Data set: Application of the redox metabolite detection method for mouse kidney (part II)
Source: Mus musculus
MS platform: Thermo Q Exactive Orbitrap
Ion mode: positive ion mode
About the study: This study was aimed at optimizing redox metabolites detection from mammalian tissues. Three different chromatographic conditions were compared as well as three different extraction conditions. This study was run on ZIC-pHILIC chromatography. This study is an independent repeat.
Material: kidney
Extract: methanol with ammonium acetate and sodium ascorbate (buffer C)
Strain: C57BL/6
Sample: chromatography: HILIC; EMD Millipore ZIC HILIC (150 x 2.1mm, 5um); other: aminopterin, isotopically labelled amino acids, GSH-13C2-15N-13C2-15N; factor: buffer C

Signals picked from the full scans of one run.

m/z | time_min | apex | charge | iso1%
132.102 | 12.85 | 1.4e5 | - | -
891.759 | 12.85 | 1.3e5 | - | -
686.046 | 12.85 | 1.2e5 | - | -
742.800 | 12.85 | 1.2e5 | - | -
115.087 | 12.89 | 6.5e5 | - | -
132.077 | 12.89 | 5.3e5 | - | -
118.086 | 12.92 | 2.9e5 | - | -
743.467 | 12.92 | 2.0e5 | - | -
218.150 | 12.92 | 1.1e5 | - | -
520.105 | 12.92 | 8.5e4 | - | -
990.174 | 12.92 | 8.4e4 | - | -
746.297 | 12.94 | 1.7e5 | - | -
746.384 | 12.94 | 9.4e4 | - | -
742.883 | 12.96 | 2.5e5 | - | -
891.558 | 12.96 | 1.7e5 | - | -
686.200 | 12.96 | 1.1e5 | - | -
891.258 | 12.96 | 9.2e4 | - | -
685.892 | 12.96 | 8.5e4 | - | -
357.224 | 13.07 | 3.0e5 | 1 | 16
164.930 | 13.07 | 2.3e5 | - | -
177.123 | 13.07 | 1.7e5 | - | -
891.858 | 13.07 | 9.1e4 | - | -
262.907 | 13.07 | 7.4e4 | - | -
289.150 | 13.10 | 1.9e5 | - | -
198.906 | 13.10 | 1.1e5 | - | -
176.924 | 13.10 | 7.4e4 | - | -
275.207 | 13.18 | 1.6e5 | - | -
369.249 | 13.21 | 6.3e5 | 1 | 24
151.625 | 13.21 | 6.2e5 | - | -
132.077 | 13.21 | 2.8e5 | - | -
203.053 | 13.21 | 8.8e4 | - | -
878.851 | 13.21 | 8.6e4 | - | -
185.128 | 13.25 | 2.3e5 | - | -
189.135 | 13.32 | 3.6e5 | - | -
179.128 | 13.32 | 2.7e5 | 2 | 22
357.249 | 13.36 | 7.3e5 | 1 | 19
144.102 | 13.36 | 1.1e5 | - | -
186.912 | 13.36 | 9.3e4 | - | -
242.161 | 13.47 | 8.8e4 | - | -
329.218 | 13.50 | 3.7e5 | 1 | 16
261.192 | 13.50 | 1.8e5 | - | -
314.171 | 13.54 | 1.0e5 | - | -
252.134 | 13.58 | 8.6e4 | - | -
779.335 | 13.61 | 9.1e4 | - | -
319.161 | 13.65 | 3.9e5 | 1 | 12
487.214 | 13.65 | 1.5e5 | - | -
157.170 | 13.65 | 1.1e5 | - | -
732.461 | 13.65 | 1.1e5 | - | -
226.180 | 13.65 | 7.3e4 | - | -
347.142 | 13.69 | 4.1e5 | 1 | 13
162.112 | 13.69 | 7.0e4 | - | -
369.124 | 13.72 | 7.9e4 | - | -
303.202 | 13.76 | 1.1e5 | - | -
779.610 | 13.87 | 2.6e5 | - | -
779.702 | 13.87 | 2.4e5 | - | -
715.060 | 13.87 | 1.9e5 | - | -
933.404 | 13.87 | 1.7e5 | - | -
857.371 | 13.87 | 1.5e5 | - | -
857.471 | 13.87 | 1.3e5 | - | -
881.607 | 13.87 | 1.2e5 | - | -
714.644 | 13.90 | 6.1e5 | - | -
714.810 | 13.90 | 5.8e5 | - | -
355.154 | 13.90 | 2.7e5 | - | -
659.826 | 13.90 | 1.9e5 | - | -
881.549 | 13.90 | 1.4e5 | - | -
857.570 | 13.90 | 1.2e5 | - | -
857.270 | 13.90 | 1.1e5 | - | -
304.198 | 13.90 | 1.1e5 | - | -
835.364 | 13.90 | 1.0e5 | - | -
714.560 | 13.94 | 4.7e5 | 3 | 106
779.519 | 13.98 | 3.7e5 | - | -
714.477 | 13.98 | 3.3e5 | 2 | 118
991.617 | 13.98 | 2.5e5 | - | -
779.428 | 13.98 | 2.2e5 | - | -
714.393 | 13.98 | 2.1e5 | - | -
779.792 | 13.98 | 1.5e5 | - | -
714.727 | 14.01 | 6.1e5 | - | -
160.076 | 14.01 | 5.7e5 | 1 | 12
991.743 | 14.01 | 2.3e5 | - | -
659.902 | 14.01 | 2.0e5 | - | -
991.494 | 14.01 | 1.3e5 | - | -
715.143 | 14.01 | 1.1e5 | - | -
660.134 | 14.01 | 1.1e5 | - | -
991.805 | 14.04 | 3.7e5 | - | -
991.680 | 14.04 | 2.3e5 | - | -
307.161 | 14.04 | 2.2e5 | - | -
933.228 | 14.04 | 2.0e5 | - | -
660.056 | 14.04 | 1.9e5 | - | -
659.979 | 14.04 | 1.8e5 | - | -
881.495 | 14.04 | 1.6e5 | - | -
755.807 | 14.04 | 1.3e5 | - | -
779.883 | 14.04 | 1.2e5 | - | -
704.889 | 14.04 | 1.2e5 | - | -
650.898 | 14.04 | 1.2e5 | - | -
933.169 | 14.04 | 1.1e5 | - | -
793.497 | 14.04 | 9.8e4 | - | -
857.470 | 14.04 | 9.6e4 | - | -
291.024 | 14.04 | 8.7e4 | - | -
311.035 | 14.04 | 8.6e4 | - | -
199.131 | 14.04 | 7.8e4 | - | -
756.761 | 14.04 | 7.0e4 | - | -
705.223 | 14.06 | 3.1e5 | - | -
933.346 | 14.06 | 2.4e5 | - | -
933.524 | 14.06 | 2.4e5 | - | -
659.671 | 14.06 | 2.3e5 | - | -
779.337 | 14.06 | 1.4e5 | - | -
991.429 | 14.06 | 1.4e5 | 2 | 112
755.711 | 14.06 | 1.3e5 | - | -
835.100 | 14.06 | 9.4e4 | - | -
297.041 | 14.06 | 9.2e4 | - | -
952.632 | 14.06 | 8.3e4 | - | -
249.067 | 14.06 | 7.1e4 | - | -
260.171 | 14.09 | 4.0e5 | 1 | 11
129.102 | 14.09 | 2.9e5 | - | -
933.581 | 14.09 | 2.4e5 | - | -
659.748 | 14.09 | 2.3e5 | - | -
177.102 | 14.09 | 2.2e5 | - | -
769.241 | 14.09 | 2.1e5 | - | -
659.594 | 14.09 | 1.8e5 | - | -
226.086 | 14.09 | 1.5e5 | - | -
835.311 | 14.09 | 1.5e5 | - | -
358.200 | 14.09 | 1.4e5 | - | -
209.075 | 14.09 | 1.3e5 | - | -
933.699 | 14.09 | 1.3e5 | - | -
289.053 | 14.09 | 8.4e4 | - | -
721.451 | 14.09 | 8.4e4 | - | -
191.077 | 14.11 | 6.4e5 | - | -
231.069 | 14.11 | 2.6e5 | - | -
933.287 | 14.11 | 2.2e5 | - | -
225.052 | 14.11 | 2.2e5 | - | -
84.081 | 14.11 | 2.1e5 | - | -
991.868 | 14.11 | 1.9e5 | - | -
137.103 | 14.11 | 1.7e5 | - | -
835.204 | 14.11 | 1.6e5 | - | -
705.474 | 14.11 | 1.5e5 | - | -
793.595 | 14.11 | 1.3e5 | - | -
148.110 | 14.11 | 1.3e5 | - | -
318.213 | 14.11 | 1.3e5 | - | -
650.822 | 14.11 | 1.1e5 | - | -
210.108 | 14.11 | 1.1e5 | - | -
934.816 | 14.11 | 1.0e5 | - | -
952.410 | 14.11 | 8.4e4 | - | -
933.464 | 14.14 | 3.3e5 | - | -
705.056 | 14.14 | 2.4e5 | - | -
881.661 | 14.14 | 2.1e5 | - | -
881.773 | 14.14 | 1.4e5 | - | -
363.046 | 14.14 | 1.1e5 | - | -
933.877 | 14.14 | 9.2e4 | - | -
203.070 | 14.14 | 9.0e4 | - | -
359.164 | 14.14 | 7.9e4 | - | -
155.127 | 14.16 | 6.9e5 | - | -
650.975 | 14.16 | 1.9e5 | - | -
704.972 | 14.16 | 1.9e5 | 3 | 120
721.360 | 14.16 | 1.3e5 | - | -
147.107 | 14.16 | 1.1e5 | - | -
147.108 | 14.16 | 1.1e5 | - | -
992.182 | 14.16 | 1.0e5 | - | -
793.745 | 14.16 | 1.0e5 | - | -
881.385 | 14.16 | 9.5e4 | 3 | 184
755.901 | 14.16 | 8.1e4 | - | -
992.055 | 14.16 | 7.9e4 | 1 | 66
651.207 | 14.16 | 7.9e4 | - | -
933.405 | 14.19 | 3.1e5 | - | -
991.556 | 14.19 | 2.5e5 | - | -
769.334 | 14.19 | 1.4e5 | - | -
123.594 | 14.19 | 1.3e5 | - | -
705.391 | 14.21 | 2.1e5 | - | -
769.152 | 14.21 | 1.5e5 | - | -
881.604 | 14.24 | 1.9e5 | - | -
881.884 | 14.24 | 1.1e5 | - | -
705.556 | 14.24 | 8.5e4 | - | -
991.993 | 14.26 | 1.5e5 | - | -
933.347 | 14.29 | 2.0e5 | - | -
755.853 | 14.29 | 1.2e5 | - | -
651.053 | 14.29 | 1.1e5 | - | -
721.496 | 14.29 | 8.5e4 | - | -
705.139 | 14.31 | 2.6e5 | - | -
881.549 | 14.31 | 2.0e5 | - | -
835.414 | 14.31 | 1.3e5 | - | -
769.424 | 14.31 | 1.1e5 | - | -
933.818 | 14.31 | 8.6e4 | - | -
881.379 | 14.31 | 7.7e4 | - | -
846.065 | 14.31 | 7.3e4 | - | -
769.060 | 14.34 | 1.6e5 | - | -
793.545 | 14.34 | 1.5e5 | - | -
779.973 | 14.34 | 7.8e4 | - | -
769.516 | 14.34 | 7.5e4 | - | -
881.492 | 14.41 | 9.8e4 | - | -
881.438 | 14.44 | 1.2e5 | - | -
768.970 | 14.44 | 1.0e5 | - | -
218.186 | 14.46 | 2.0e5 | - | -
137.071 | 14.49 | 8.1e5 | 1 | 9
258.110 | 14.51 | 6.4e5 | - | -
992.118 | 14.54 | 7.1e4 | - | -
175.110 | 14.61 | 2.8e5 | - | -
130.097 | 14.66 | 2.1e5 | - | -
96.957 | 14.66 | 1.1e5 | - | -
175.111 | 14.69 | 3.6e5 | - | -
158.092 | 14.69 | 2.4e5 | - | -
175.059 | 14.69 | 8.2e4 | - | -
